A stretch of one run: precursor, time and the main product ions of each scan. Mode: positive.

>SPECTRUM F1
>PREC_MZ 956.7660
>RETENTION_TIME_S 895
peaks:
299.195 : 4%
388.080 : 2%
429.055 : 3%
538.323 : 3%
619.210 : 3%
628.758 : 2%
686.288 : 3%
691.495 : 3%
885.777 : 2%
934.977 : 2%
941.328 : 3%
956.760 : 100%

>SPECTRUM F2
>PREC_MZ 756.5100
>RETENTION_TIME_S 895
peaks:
215.141 : 37%
242.168 : 31%
302.023 : 40%
393.105 : 37%
451.116 : 30%
459.281 : 30%
461.925 : 44%
551.520 : 91%
612.399 : 37%
613.485 : 59%
619.073 : 100%
672.579 : 50%
700.502 : 41%
756.520 : 86%

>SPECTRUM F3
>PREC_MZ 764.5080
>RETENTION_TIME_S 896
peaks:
101.092 : 4%
217.178 : 3%
230.258 : 4%
255.162 : 3%
425.792 : 3%
431.305 : 4%
432.100 : 4%
446.393 : 3%
679.544 : 3%
719.666 : 4%
764.517 : 100%

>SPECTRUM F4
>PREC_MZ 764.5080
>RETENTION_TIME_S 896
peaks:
81.076 : 100%
101.092 : 29%
213.147 : 31%
242.941 : 39%
306.258 : 32%
554.274 : 31%
560.424 : 29%
679.263 : 42%
683.622 : 32%
718.569 : 37%
722.289 : 32%
737.140 : 42%
757.442 : 35%

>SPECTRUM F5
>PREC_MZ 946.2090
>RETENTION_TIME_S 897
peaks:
546.352 : 6%
577.021 : 9%
611.478 : 5%
649.754 : 3%
835.586 : 5%
848.748 : 4%
878.454 : 3%
886.723 : 3%
901.700 : 3%
929.560 : 3%
929.639 : 3%
946.196 : 100%

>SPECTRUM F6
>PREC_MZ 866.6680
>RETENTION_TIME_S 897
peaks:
253.101 : 2%
590.452 : 3%
592.062 : 4%
657.600 : 3%
659.274 : 3%
732.169 : 3%
733.008 : 2%
780.262 : 3%
820.515 : 3%
821.475 : 3%
830.978 : 3%
844.909 : 3%
866.669 : 100%

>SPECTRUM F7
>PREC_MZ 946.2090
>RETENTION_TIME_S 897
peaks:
57.033 : 5%
373.105 : 5%
425.322 : 3%
519.357 : 3%
595.345 : 5%
689.447 : 4%
701.517 : 3%
743.226 : 5%
750.030 : 9%
817.634 : 5%
946.198 : 100%

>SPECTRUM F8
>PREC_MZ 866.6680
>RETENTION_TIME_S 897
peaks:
252.962 : 9%
281.162 : 5%
377.392 : 8%
451.779 : 7%
570.359 : 10%
595.371 : 5%
622.255 : 7%
739.738 : 13%
741.547 : 6%
768.568 : 5%
781.567 : 5%
784.912 : 6%
831.638 : 5%
866.670 : 100%

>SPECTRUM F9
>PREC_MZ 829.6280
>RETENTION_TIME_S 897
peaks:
133.100 : 7%
141.141 : 15%
221.045 : 13%
366.931 : 10%
529.308 : 7%
672.506 : 10%
679.471 : 8%
710.541 : 12%
741.634 : 9%
784.469 : 13%
829.628 : 100%

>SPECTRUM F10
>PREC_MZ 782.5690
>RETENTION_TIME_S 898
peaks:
158.965 : 12%
341.352 : 10%
437.287 : 8%
469.109 : 7%
526.276 : 6%
615.362 : 10%
682.329 : 8%
724.147 : 11%
742.528 : 12%
745.553 : 10%
764.317 : 12%
764.633 : 8%
770.505 : 10%
782.560 : 100%

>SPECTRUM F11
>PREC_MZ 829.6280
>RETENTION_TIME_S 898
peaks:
173.095 : 60%
465.386 : 60%
528.925 : 67%
533.411 : 60%
542.061 : 67%
611.470 : 60%
613.515 : 100%
614.763 : 70%
615.570 : 83%
712.781 : 87%
741.458 : 80%
769.614 : 60%
784.592 : 60%

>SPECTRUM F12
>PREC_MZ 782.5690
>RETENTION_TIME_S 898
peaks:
133.084 : 8%
297.060 : 7%
370.308 : 7%
483.332 : 6%
529.191 : 5%
543.409 : 5%
612.415 : 8%
629.420 : 10%
653.109 : 5%
700.945 : 7%
706.963 : 10%
714.510 : 5%
746.511 : 10%
782.574 : 100%

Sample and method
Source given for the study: cover crops
Preparation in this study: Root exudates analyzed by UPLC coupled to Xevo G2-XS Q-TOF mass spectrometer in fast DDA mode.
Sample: material: root exudate
Dataset: CoverCrop RootExudates LCMS/MS DDA
